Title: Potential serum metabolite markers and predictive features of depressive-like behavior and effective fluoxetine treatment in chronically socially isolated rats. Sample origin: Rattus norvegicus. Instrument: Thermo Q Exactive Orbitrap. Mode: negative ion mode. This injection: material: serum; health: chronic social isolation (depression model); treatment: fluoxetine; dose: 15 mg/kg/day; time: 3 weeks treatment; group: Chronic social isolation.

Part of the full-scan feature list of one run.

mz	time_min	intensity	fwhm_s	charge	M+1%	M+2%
361.1067	8.84	1.0e5	20	-	-	-
223.0399	8.84	9.4e4	13	-	-	-
140.9873	8.84	6.6e4	33	-	-	-
118.0523	8.84	2.5e4	36	-	-	-
72.0172	8.84	2.4e4	36	-	-	-
775.5973	8.90	2.6e5	13	-	-	-
773.5817	8.90	1.6e5	13	-	-	-
761.5814	8.90	7.6e4	13	-	-	-
666.3986	8.90	6.6e4	13	-	-	-
100.9345	8.90	2.3e4	29	-	-	-
102.9499	8.90	1.9e4	17	-	-	-
126.0321	8.90	1.7e4	17	-	-	-
139.0524	8.95	3.3e5	13	-	-	-
687.5376	8.95	2.3e5	13	-	-	-
733.5506	8.95	2.2e5	13	-	-	-
791.5924	8.95	1.1e5	13	-	-	-
381.1875	8.95	9.2e4	10	-	-	-
143.0716	8.95	4.9e4	27	-	-	-
92.9755	8.95	4.0e4	129	-	-	-
166.0149	8.95	3.1e4	23	-	-	-
135.0311	9.01	3.4e5	27	-	-	-
378.2413	9.01	2.4e5	10	-	-	-
122.0260	9.01	6.4e4	73	-	-	-
845.6755	9.01	5.7e4	16	-	-	-
180.0343	9.06	1.4e5	13	-	-	-
146.0470	9.06	4.3e4	33	-	-	-
144.0677	9.06	3.8e4	73	-	-	-
506.3249	9.12	5.0e5	13	1	34	-
632.3573	9.12	4.1e5	10	-	-	-
610.3723	9.12	2.0e5	13	-	-	-
60.0376	9.12	1.3e5	17	-	-	-
608.3574	9.17	4.0e5	13	-	-	-
256.0595	9.17	3.7e5	13	-	-	-
562.3159	9.17	1.7e5	13	-	-	-
494.3257	9.17	9.9e4	13	-	-	-
258.0566	9.17	9.6e4	17	-	-	-
198.0236	9.17	6.3e4	76	-	-	-
279.2329	9.17	6.2e4	17	-	-	-
127.0162	9.17	2.5e4	53	-	-	-
154.0586	9.23	4.4e5	10	-	-	-
720.3937	9.23	3.6e5	13	-	-	-
255.2330	9.23	2.4e5	20	-	-	-
135.0859	9.23	2.2e5	13	-	-	-
60.2618	9.23	7.4e4	23	-	-	-
175.0367	9.23	6.9e4	23	-	-	-
173.0098	9.28	2.3e5	17	-	-	-
466.2936	9.28	2.1e5	13	-	-	-
544.3172	9.28	1.8e5	13	-	-	-
478.2932	9.28	1.4e5	17	-	-	-
158.0468	9.28	1.2e5	10	-	-	-
176.0289	9.28	1.0e5	32	-	-	-
114.0572	9.28	8.1e4	13	-	-	-
132.0315	9.28	5.9e4	33	-	-	-
157.8730	9.28	2.1e4	33	-	-	-
578.3015	9.34	4.9e5	23	1	38	33
604.3253	9.34	3.6e5	13	-	-	-
231.9320	9.34	3.3e5	20	-	-	-
125.8744	9.34	2.9e5	26	-	-	-
596.2931	9.34	2.5e5	10	-	-	-
187.1095	9.34	1.9e5	10	-	-	-
155.8752	9.34	9.7e4	33	-	-	-
546.3149	9.34	9.5e4	13	-	-	-
734.3652	9.34	7.2e4	16	-	-	-
221.9029	9.34	7.2e4	13	-	-	-
172.9935	9.34	7.0e4	17	-	-	-
277.0510	9.34	4.7e4	13	-	-	-
138.0208	9.34	3.9e4	63	-	-	-
89.0378	9.34	2.3e4	33	-	-	-
71.0139	9.40	3.1e5	33	-	-	-
134.8662	9.40	3.1e5	58	-	-	-
378.2412	9.40	2.6e5	26	-	-	-
86.0001	9.40	2.2e5	23	-	-	-
355.0670	9.40	7.3e4	13	-	-	-
169.8350	9.40	3.2e4	13	-	-	-
197.9737	9.45	4.0e5	16	-	-	-
285.0613	9.50	4.7e5	13	-	-	-
152.9874	9.50	3.8e5	13	-	-	-
339.8977	9.50	2.9e5	23	-	-	-
341.8941	9.50	2.5e5	23	-	-	-
303.9207	9.50	2.1e5	23	-	-	-
127.8715	9.50	1.7e5	26	-	-	-
380.2571	9.50	8.7e4	32	-	-	-
193.8163	9.56	4.8e5	23	-	-	-
321.0387	9.56	2.6e5	19	-	-	-
292.1403	9.56	1.9e5	29	-	-	-
89.0027	9.56	1.4e5	104	-	-	-
89.0339	9.56	5.6e4	56	-	-	-
89.0355	9.56	5.4e4	49	-	-	-
91.0316	9.56	5.3e4	109	-	-	-
94.9258	9.61	5.1e5	45	-	-	-
80.9752	9.61	5.1e5	19	-	-	-
217.0161	9.61	4.3e5	13	-	-	-
289.0692	9.61	4.2e5	10	-	-	-
85.0299	9.61	4.1e5	16	-	-	-
376.0393	9.61	2.7e5	13	-	-	-
323.0363	9.61	2.6e5	16	-	-	-
374.0424	9.61	2.5e5	16	-	-	-
535.0487	9.61	2.4e5	19	-	-	-
217.0659	9.61	1.9e5	13	-	-	-
216.9464	9.61	1.9e5	13	-	-	-
217.1149	9.61	1.7e5	19	-	-	-
610.2917	9.61	1.7e5	13	-	-	-
230.9974	9.61	1.6e5	36	-	-	-
305.9179	9.61	1.5e5	23	-	-	-
378.0365	9.61	1.5e5	13	-	-	-
328.1166	9.61	1.5e5	29	-	-	-
268.0359	9.61	1.3e5	13	-	-	-
125.0256	9.61	1.3e5	19	-	-	-
95.0147	9.61	1.2e5	16	-	-	-
330.1133	9.61	8.8e4	23	-	-	-
215.0166	9.66	5.2e5	23	-	-	-
165.0413	9.66	4.3e5	16	-	-	-
223.0466	9.66	2.4e5	26	-	-	-
215.0106	9.66	2.3e5	19	-	-	-
537.0455	9.66	1.8e5	23	-	-	-
483.0444	9.66	1.5e5	26	-	-	-
539.0423	9.66	9.6e4	16	-	-	-
700.1703	9.66	8.4e4	26	-	-	-
157.0152	9.66	7.5e4	36	-	-	-
152.0495	9.72	2.4e5	19	-	-	-
482.0455	9.72	9.6e4	23	-	-	-
162.8472	9.72	9.3e4	26	-	-	-
192.0520	9.77	2.3e5	10	-	-	-
783.0063	9.77	8.9e4	19	1	78	-
227.1043	9.83	1.6e5	13	-	-	-
281.0907	9.83	1.1e5	13	-	-	-
514.9931	9.83	1.1e5	19	-	-	-
677.0009	9.83	6.9e4	16	-	-	-
693.3352	9.88	1.2e5	16	-	-	-
326.4869	9.88	7.1e4	16	-	-	-
380.4888	9.88	7.1e4	16	-	-	-
357.9812	9.93	3.2e5	16	-	-	-
490.4890	9.93	2.8e5	19	-	-	-
353.9869	9.93	2.6e5	16	-	-	-
491.4875	9.93	2.4e5	16	1	39	-
489.4908	9.93	2.3e5	19	-	-	-
621.9984	9.93	2.3e5	19	-	-	-
382.4855	9.93	2.1e5	16	-	-	-
499.6563	9.93	1.9e5	16	-	-	-
516.9908	9.93	1.9e5	16	-	-	-
498.9900	9.93	1.8e5	13	-	-	-
488.4913	9.93	1.7e5	19	-	-	-
435.4877	9.93	1.6e5	16	-	-	-
695.9993	9.93	1.6e5	13	-	-	-
544.4901	9.93	1.5e5	16	1	50	-
302.9805	9.93	1.3e5	16	-	-	-
621.0003	9.93	1.3e5	16	-	-	-
570.9932	9.93	1.3e5	13	-	-	-
697.3295	9.93	1.1e5	13	-	-	-
696.6641	9.93	9.9e4	16	-	-	-
692.6716	9.93	9.6e4	13	-	-	-
518.9870	9.93	9.6e4	13	-	-	-
182.9978	9.93	9.5e4	13	-	-	-
836.6735	9.93	8.5e4	13	-	-	-
307.9734	9.93	5.2e4	16	-	-	-
157.0377	9.93	5.2e4	39	-	-	-
106.9239	9.99	5.1e5	23	-	-	-
464.9860	9.99	5.1e5	26	-	-	-
108.9211	9.99	4.8e5	23	-	-	-
355.9842	9.99	4.7e5	19	-	-	-
299.9853	9.99	4.5e5	23	-	-	-
327.4855	9.99	4.5e5	19	-	-	-
199.9711	9.99	3.9e5	26	-	-	-
460.9919	9.99	3.6e5	35	-	-	-
463.9870	9.99	3.3e5	19	-	-	-
197.0227	9.99	3.2e5	35	-	-	-
331.4796	9.99	3.2e5	19	-	-	-
461.9904	9.99	2.7e5	19	-	-	-
411.9831	9.99	2.6e5	19	-	-	-
358.9796	9.99	2.2e5	19	-	-	-
408.9864	9.99	2.1e5	19	-	-	-
623.9964	9.99	2.0e5	19	-	-	-
695.3339	9.99	2.0e5	16	-	-	-
436.4869	9.99	2.0e5	16	-	-	-
332.4785	9.99	1.9e5	19	-	-	-
381.4864	9.99	1.8e5	16	-	-	-
694.6666	9.99	1.8e5	16	-	-	-
293.0099	9.99	1.7e5	16	-	-	-
694.0015	9.99	1.6e5	16	-	-	-
838.0067	9.99	1.6e5	16	-	-	-
384.4825	9.99	1.6e5	19	-	-	-
785.0036	9.99	1.5e5	16	-	-	-
487.4935	9.99	1.4e5	19	-	-	-
594.4989	9.99	1.4e5	19	-	-	-
543.4917	9.99	1.4e5	19	-	-	-
293.0334	9.99	1.4e5	10	-	-	-
625.9928	9.99	1.4e5	19	-	-	-
525.0340	9.99	1.2e5	19	-	-	-
568.9964	9.99	1.2e5	16	-	-	-
458.9950	9.99	1.2e5	19	-	-	-
98.9500	9.99	1.1e5	10	-	-	-
385.4814	9.99	1.0e5	13	-	-	-
159.8462	9.99	1.0e5	16	-	-	-
626.9918	9.99	1.0e5	16	-	-	-
168.8330	9.99	9.9e4	10	-	-	-
126.9994	9.99	8.1e4	19	-	-	-
176.9534	9.99	7.8e4	19	-	-	-
128.0366	10.04	5.0e5	19	-	-	-
100.9346	10.04	3.9e5	16	-	-	-
154.8698	10.04	3.8e5	10	-	-	-
